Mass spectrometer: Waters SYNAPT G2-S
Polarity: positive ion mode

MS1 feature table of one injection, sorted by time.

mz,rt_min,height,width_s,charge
103.055,2.43,1.1e3,5,-
251.163,2.43,8.4e2,6,-
193.159,2.43,7.8e2,9,-
149.133,2.43,6.1e2,8,-
182.129,2.45,7.7e3,4,-
224.128,2.45,6.1e3,4,-
149.096,2.45,5.8e3,6,1
242.139,2.45,4.7e3,6,-
264.121,2.45,3.9e3,4,-
329.154,2.45,1.5e3,7,-
178.123,2.45,1.3e3,6,-
328.189,2.45,7.5e2,6,-
206.119,2.45,6.8e2,8,-
246.111,2.45,6.6e2,10,-
426.175,2.47,3.9e3,5,-
408.163,2.47,1.1e3,4,-
179.070,2.47,6.0e2,15,-
239.126,2.47,5.1e2,12,-
280.095,2.47,4.9e2,14,-
427.195,2.47,4.8e2,12,-
323.196,2.47,3.9e2,10,-
369.152,2.49,3.2e3,4,-
245.092,2.49,2.9e3,5,-
148.040,2.49,1.8e3,5,-
322.132,2.49,1.5e3,5,-
293.025,2.49,1.3e3,4,-
209.117,2.49,1.2e3,15,-
241.105,2.49,1.2e3,9,-
179.107,2.49,1.2e3,12,-
293.137,2.49,9.9e2,6,-
355.173,2.49,9.4e2,8,-
385.125,2.49,8.2e2,8,-
344.114,2.49,8.0e2,4,-
371.166,2.49,6.4e2,6,-
295.152,2.49,5.5e2,27,-
337.162,2.49,4.9e2,14,-
288.124,2.49,4.8e2,10,-
171.117,2.49,4.1e2,5,-
181.086,2.51,3.2e3,4,-
304.121,2.51,2.0e3,4,-
223.096,2.51,1.6e3,4,-
132.081,2.51,1.6e3,18,-
401.181,2.51,1.3e3,5,-
174.055,2.51,9.3e2,4,-
325.175,2.51,6.1e2,16,-
246.074,2.51,5.7e2,12,-
451.194,2.51,5.6e2,5,-
279.158,2.51,5.4e2,25,-
228.160,2.51,5.1e2,5,-
203.107,2.51,4.8e2,26,-
179.090,2.51,4.6e2,14,-
268.154,2.51,3.7e2,14,-
256.118,2.51,3.6e2,12,-
196.095,2.52,2.7e3,5,-
285.076,2.52,2.4e3,4,-
432.190,2.52,1.2e3,3,-
272.091,2.52,8.6e2,4,-
293.147,2.52,5.7e2,7,-
176.107,2.52,5.2e2,5,-
212.128,2.54,8.6e3,4,1
471.089,2.54,8.2e3,4,-
107.050,2.54,4.4e3,4,-
157.123,2.54,2.9e3,4,-
179.034,2.54,2.6e3,4,-
259.097,2.54,2.5e3,5,-
123.044,2.54,2.2e3,5,-
156.066,2.54,1.8e3,3,-
166.123,2.54,1.8e3,4,-
287.091,2.54,1.5e3,6,-
139.112,2.54,1.4e3,5,-
197.116,2.54,1.4e3,5,-
155.107,2.54,1.3e3,8,-
173.117,2.54,1.2e3,5,-
149.060,2.54,1.2e3,5,-
185.060,2.54,1.1e3,3,-
431.096,2.54,1.1e3,5,-
279.134,2.54,9.7e2,5,-
245.081,2.54,8.6e2,7,-
307.164,2.54,8.3e2,7,-
157.066,2.54,8.2e2,5,-
372.237,2.54,7.4e2,5,-
285.181,2.54,7.0e2,8,-
267.119,2.54,5.1e2,11,-
242.139,2.56,3.6e3,4,1
385.147,2.56,3.2e3,5,-
178.087,2.56,2.9e3,14,-
201.113,2.56,1.3e3,9,-
220.097,2.56,1.3e3,4,-
183.101,2.56,1.2e3,5,-
151.039,2.56,1.1e3,4,-
224.092,2.56,8.0e2,9,-
401.119,2.56,7.3e2,9,-
457.111,2.56,4.5e2,7,-
134.060,2.56,3.7e2,9,-
224.128,2.57,2.3e3,5,-
337.213,2.57,1.9e3,4,-
196.133,2.57,1.8e3,4,-
214.143,2.57,1.6e3,4,-
240.159,2.57,1.1e3,5,-
265.154,2.57,1.1e3,9,-
231.101,2.57,8.8e2,6,-
520.181,2.57,7.0e2,8,-
313.162,2.57,6.7e2,9,-
452.156,2.57,6.2e2,6,-
226.144,2.59,8.0e3,4,1
202.123,2.59,4.7e3,4,-
150.092,2.59,3.1e3,9,-
174.092,2.59,2.9e3,12,1
180.138,2.59,2.3e3,6,-
191.071,2.59,2.1e3,4,-
225.110,2.59,1.1e3,6,-
170.081,2.59,1.0e3,5,-
208.134,2.59,7.9e2,3,-
194.118,2.59,7.4e2,13,-
344.149,2.59,6.8e2,8,-
218.118,2.59,6.3e2,14,-
126.022,2.59,5.0e2,8,-
267.159,2.59,3.8e2,17,-
271.152,2.59,3.8e2,5,-
113.964,2.59,3.8e2,28,-
190.123,2.61,8.6e3,14,1
246.113,2.61,1.7e3,5,-
216.138,2.61,1.6e3,6,-
262.108,2.61,1.5e3,6,-
207.102,2.61,9.4e2,7,-
248.091,2.61,7.9e2,4,-
302.142,2.61,7.4e2,6,-
425.180,2.61,7.0e2,15,-
253.145,2.61,5.9e2,7,-
285.116,2.61,5.6e2,5,-
331.172,2.61,5.1e2,4,-
122.027,2.61,3.8e2,15,-
233.092,2.63,6.4e3,5,-
186.091,2.63,2.8e3,4,-
195.113,2.63,2.2e3,3,-
192.102,2.63,1.4e3,9,-
130.050,2.63,1.3e3,4,-
173.083,2.63,6.7e2,7,-
327.122,2.63,6.1e2,7,-
188.071,2.64,5.6e3,4,-
371.131,2.64,3.5e3,4,-
160.076,2.64,3.2e3,4,1
118.066,2.64,2.6e3,4,-
146.060,2.64,2.3e3,4,-
173.117,2.64,2.0e3,3,-
532.644,2.64,1.9e3,4,3
130.066,2.64,1.9e3,4,-
491.805,2.64,1.8e3,4,2
247.134,2.64,9.8e2,7,1
144.081,2.64,9.4e2,4,-
170.060,2.64,9.3e2,3,-
387.103,2.64,8.6e2,3,-
617.235,2.64,8.5e2,4,-
188.108,2.64,8.1e2,9,-
240.123,2.64,7.7e2,5,-
413.179,2.64,7.1e2,8,-
292.156,2.64,5.7e2,7,-
145.089,2.64,4.0e2,5,-
238.109,2.64,3.9e2,9,-
264.121,2.66,4.8e3,6,1
123.117,2.66,3.8e3,4,-
266.137,2.66,3.8e3,6,-
244.154,2.66,3.6e3,4,-
221.129,2.66,3.0e3,3,-
169.123,2.66,2.1e3,4,-
196.133,2.66,1.9e3,4,-
193.134,2.66,1.5e3,3,-
798.964,2.66,1.5e3,5,-
209.117,2.66,8.7e2,5,-
130.087,2.66,5.9e2,5,-
439.290,2.66,5.6e2,9,-
167.107,2.68,2.8e3,5,-
151.112,2.68,2.4e3,6,-
133.101,2.68,2.3e3,7,-
175.148,2.68,2.1e3,6,-
219.138,2.68,1.6e3,6,-
447.090,2.68,1.5e3,6,-
224.128,2.68,1.5e3,6,-
469.073,2.68,1.3e3,5,-
308.149,2.68,4.6e2,6,-
168.102,2.68,3.7e2,8,-
445.076,2.69,7.6e3,5,-
173.133,2.69,3.6e3,5,-
153.091,2.69,2.2e3,5,-
191.143,2.69,1.6e3,5,-
383.167,2.69,1.1e3,4,-
311.196,2.69,1.1e3,5,-
204.102,2.69,1.1e3,5,-
273.167,2.69,9.8e2,8,-
231.136,2.69,5.7e2,11,-
157.102,2.69,4.6e2,26,-
171.118,2.69,4.6e2,18,-
235.169,2.69,3.7e2,6,-
287.146,2.72,2.9e3,5,-
353.217,2.72,1.1e3,6,-
259.097,2.72,1.0e3,5,-
165.055,2.72,8.9e2,5,-
451.123,2.72,6.1e2,8,-
275.130,2.72,5.9e2,9,-
306.132,2.72,5.5e2,9,-
